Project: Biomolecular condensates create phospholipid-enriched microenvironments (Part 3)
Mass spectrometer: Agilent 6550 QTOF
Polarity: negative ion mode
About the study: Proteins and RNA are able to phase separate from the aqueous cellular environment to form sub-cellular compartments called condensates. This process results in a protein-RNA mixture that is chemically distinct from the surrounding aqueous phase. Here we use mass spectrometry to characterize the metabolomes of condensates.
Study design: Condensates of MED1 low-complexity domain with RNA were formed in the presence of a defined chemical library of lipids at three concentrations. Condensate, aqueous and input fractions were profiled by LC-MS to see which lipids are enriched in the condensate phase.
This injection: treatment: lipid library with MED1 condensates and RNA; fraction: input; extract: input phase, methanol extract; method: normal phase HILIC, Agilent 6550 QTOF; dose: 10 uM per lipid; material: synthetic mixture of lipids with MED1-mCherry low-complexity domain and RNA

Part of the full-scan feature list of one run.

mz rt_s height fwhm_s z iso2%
302.929 1018 5.6e3 22 - -
293.946 1018 4.9e3 8 - -
178.996 1018 4.5e3 12 - -
693.081 1018 4.2e3 7 - -
440.999 1018 4.0e3 10 - -
276.967 1019 1.1e4 8 - -
156.946 1019 9.5e3 41 - -
269.248 1019 8.7e3 119 - -
306.963 1019 7.5e3 45 - -
414.884 1019 5.6e3 16 - -
129.019 1019 4.6e3 10 - -
372.867 1019 4.6e3 13 - -
605.155 1019 4.1e3 13 - -
227.202 1020 1.5e4 124 - -
103.004 1020 1.2e4 22 - -
312.900 1020 7.6e3 19 - -
233.980 1020 7.0e3 32 - -
364.891 1020 6.9e3 16 - -
129.092 1020 6.1e3 35 - -
343.004 1020 5.5e3 16 - -
352.859 1020 5.3e3 14 - -
129.056 1020 4.2e3 9 - -
297.280 1020 3.9e3 8 - -
313.931 1021 2.5e4 21 - -
235.953 1021 1.9e4 23 - -
286.951 1021 1.4e4 36 - -
256.236 1021 9.9e3 116 - -
311.902 1021 7.1e3 20 - -
315.930 1021 7.1e3 18 - -
230.990 1021 6.4e3 17 - -
249.973 1021 6.3e3 26 - -
300.928 1021 5.6e3 19 - -
39.004 1021 5.4e3 17 - -
364.929 1022 1.2e4 36 - -
430.835 1022 6.6e3 15 - -
457.228 1022 6.3e3 19 - -
218.990 1022 4.7e3 11 - -
253.144 1022 4.4e3 21 - -
373.005 1022 4.3e3 12 - -
100.005 1022 4.2e3 13 - -
354.945 1023 5.8e3 17 - -
423.001 1023 5.7e3 15 - -
347.007 1023 5.0e3 18 - -
324.922 1023 4.7e3 14 - -
371.868 1024 5.1e3 12 - -
300.967 1024 4.9e3 10 - -
247.997 1024 4.4e3 12 - -
213.036 1024 3.9e3 9 - -
96.977 1025 2.8e4 138 - -
391.908 1025 8.3e3 17 - -
236.136 1025 4.8e3 21 - -
42.001 1025 4.7e3 13 - -
374.894 1025 4.3e3 8 - -
72.993 1026 7.0e3 27 - -
115.077 1026 5.0e3 27 - -
226.992 1027 1.2e4 49 - -
327.947 1027 6.6e3 23 - -
277.181 1027 5.6e3 21 - -
225.023 1027 5.1e3 4 - -
110.994 1028 1.6e4 126 - -
213.186 1028 4.8e3 22 - -
152.007 1029 7.9e3 49 - -
227.041 1031 6.7e3 29 - -
431.065 1033 4.5e3 11 - -
183.032 1034 5.4e3 27 - -
522.951 1035 4.6e3 8 - -
233.155 1038 2.2e4 139 - -
192.992 1038 5.3e3 19 - -
120.960 1040 6.4e3 31 - -
337.050 1042 5.7e3 35 - -
544.971 1043 6.0e3 23 - -
308.186 1043 4.9e3 9 - -
182.983 1045 5.3e3 7 - -
343.000 1046 5.2e3 21 - -
239.129 1047 9.5e3 117 - -
120.960 1047 6.2e3 6 - -
425.999 1049 9.1e3 43 - -
142.996 1049 8.4e3 41 - -
543.967 1052 2.2e4 43 - -
391.038 1052 1.2e4 80 - -
625.970 1053 1.2e4 39 - -
83.011 1056 7.5e3 52 - -
337.235 1056 5.7e3 8 - -
358.031 1057 1.4e4 119 - -
292.191 1057 7.6e3 36 - -
119.035 1058 1.8e4 129 - -
140.213 1059 5.9e3 17 - -
171.139 1060 7.9e3 59 - -
113.993 1062 1.0e4 114 - -
633.034 1062 7.4e3 14 - -
99.008 1065 1.7e4 123 - -
603.037 1065 1.3e4 63 - -
521.035 1066 2.7e4 73 - -
263.012 1066 1.9e4 75 - -
422.994 1066 1.4e4 74 - -
209.004 1066 1.1e4 107 - -
427.014 1066 8.1e3 55 - -
685.041 1066 8.0e3 38 - -
551.031 1067 1.9e4 50 - -
504.997 1067 1.2e4 61 - -
